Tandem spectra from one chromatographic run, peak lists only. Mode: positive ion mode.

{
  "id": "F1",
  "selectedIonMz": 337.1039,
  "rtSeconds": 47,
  "productMz": [106.8850, 166.0785, 175.0060, 175.0850, 206.8730, 244.9981, 299.9451, 300.8868, 331.1075, 334.1240, 337.1050],
  "intensity": [97, 169, 156, 124, 183, 156, 69, 128, 45, 83, 999]
}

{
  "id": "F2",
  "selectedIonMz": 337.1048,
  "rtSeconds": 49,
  "productMz": [117.0889, 118.9505, 188.9238, 225.1123, 285.2209, 289.2113, 337.1022],
  "intensity": [216, 186, 130, 229, 242, 160, 999]
}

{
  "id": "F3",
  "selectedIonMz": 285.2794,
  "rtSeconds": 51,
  "productMz": [155.1078, 181.0334, 206.1687, 243.2372, 257.2460, 258.2533, 283.1575],
  "intensity": [446, 473, 268, 303, 999, 428, 392]
}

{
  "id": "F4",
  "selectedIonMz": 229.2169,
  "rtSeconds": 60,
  "productMz": [100.9308, 103.0756, 125.0931, 131.1097, 137.0950, 141.9543, 144.9628, 145.9349, 146.9320, 146.9658, 167.1367, 178.1238, 184.1238, 185.1596, 186.9759, 192.1606, 211.9823, 213.1488],
  "intensity": [406, 304, 328, 304, 258, 343, 398, 429, 297, 429, 336, 367, 999, 265, 398, 523, 289, 336]
}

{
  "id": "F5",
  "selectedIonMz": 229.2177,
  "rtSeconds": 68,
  "productMz": [105.0674, 123.0821, 123.1197, 127.8844, 183.0261, 186.9622, 191.0529, 191.0722, 201.0513, 207.0415, 207.1418, 209.0533, 210.1518, 210.1922, 226.1140, 227.0848, 227.1298, 229.2172],
  "intensity": [378, 646, 638, 344, 453, 369, 353, 437, 428, 411, 395, 437, 369, 386, 369, 378, 453, 999]
}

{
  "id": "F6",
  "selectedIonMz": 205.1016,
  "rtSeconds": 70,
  "productMz": [142.0492, 144.0822, 145.0610, 145.9277, 146.0648, 151.1159, 163.9383, 170.0569, 174.0775, 188.0700],
  "intensity": [435, 376, 452, 410, 401, 265, 307, 290, 410, 999]
}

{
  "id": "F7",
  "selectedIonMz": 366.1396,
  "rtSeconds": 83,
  "productMz": [137.0019, 158.1495, 172.0328, 183.0290, 202.7710, 203.8381, 305.2385, 307.1261, 319.9289, 324.2439, 325.1979, 341.2447, 343.0708, 345.2160, 346.2152, 349.3107, 364.0411, 366.1347],
  "intensity": [999, 869, 111, 814, 740, 462, 592, 684, 518, 277, 925, 869, 684, 795, 222, 703, 259, 906]
}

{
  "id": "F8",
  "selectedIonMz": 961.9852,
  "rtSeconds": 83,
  "productMz": [555.9460, 599.8371, 615.7843, 624.1346, 653.4246, 679.3649, 706.5189, 708.0540, 734.8307, 743.7601, 845.8131, 891.2387, 892.1837, 957.9761, 958.5798, 958.9805, 959.9631, 960.0379],
  "intensity": [306, 450, 144, 189, 459, 288, 243, 333, 351, 252, 342, 207, 126, 369, 396, 207, 999, 351]
}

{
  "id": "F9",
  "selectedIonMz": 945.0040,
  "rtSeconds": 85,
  "productMz": [164.9236, 451.1912, 461.4547, 676.8202, 688.5417, 728.0269, 903.6047, 940.6401, 943.1995],
  "intensity": [999, 125, 936, 729, 874, 416, 541, 354, 250]
}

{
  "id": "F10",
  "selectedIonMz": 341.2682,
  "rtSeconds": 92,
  "productMz": [163.0724, 183.0990, 199.0724, 221.9407, 263.2709, 295.2033, 296.8505, 303.0240, 308.9111, 311.1750, 320.9729, 322.0721, 331.2159, 339.1155, 339.2218],
  "intensity": [999, 263, 263, 296, 283, 230, 66, 276, 131, 250, 217, 79, 85, 315, 210]
}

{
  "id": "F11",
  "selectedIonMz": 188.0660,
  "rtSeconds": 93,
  "productMz": [91.0494, 100.9388, 141.9544, 145.9278, 146.0624, 163.9384, 170.9641],
  "intensity": [346, 495, 336, 396, 999, 514, 504]
}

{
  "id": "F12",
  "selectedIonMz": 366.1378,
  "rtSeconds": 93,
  "productMz": [151.8999, 205.0789, 215.8628, 237.1150, 242.2361, 245.0414, 307.0388, 317.1793, 323.0514, 329.0641, 331.1760, 333.2437, 337.1757, 342.1814, 357.2150, 366.1389],
  "intensity": [662, 431, 799, 336, 263, 400, 505, 294, 326, 452, 410, 347, 347, 620, 389, 999]
}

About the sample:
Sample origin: Homo sapiens
Instrument: maXis
Material: skin swab
Clinical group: healthy
Method: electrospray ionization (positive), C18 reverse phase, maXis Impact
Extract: ethanol-water (1:1)
Dataset: 3D molecular analysis of skin surface -man -Woman. MS/MS Data
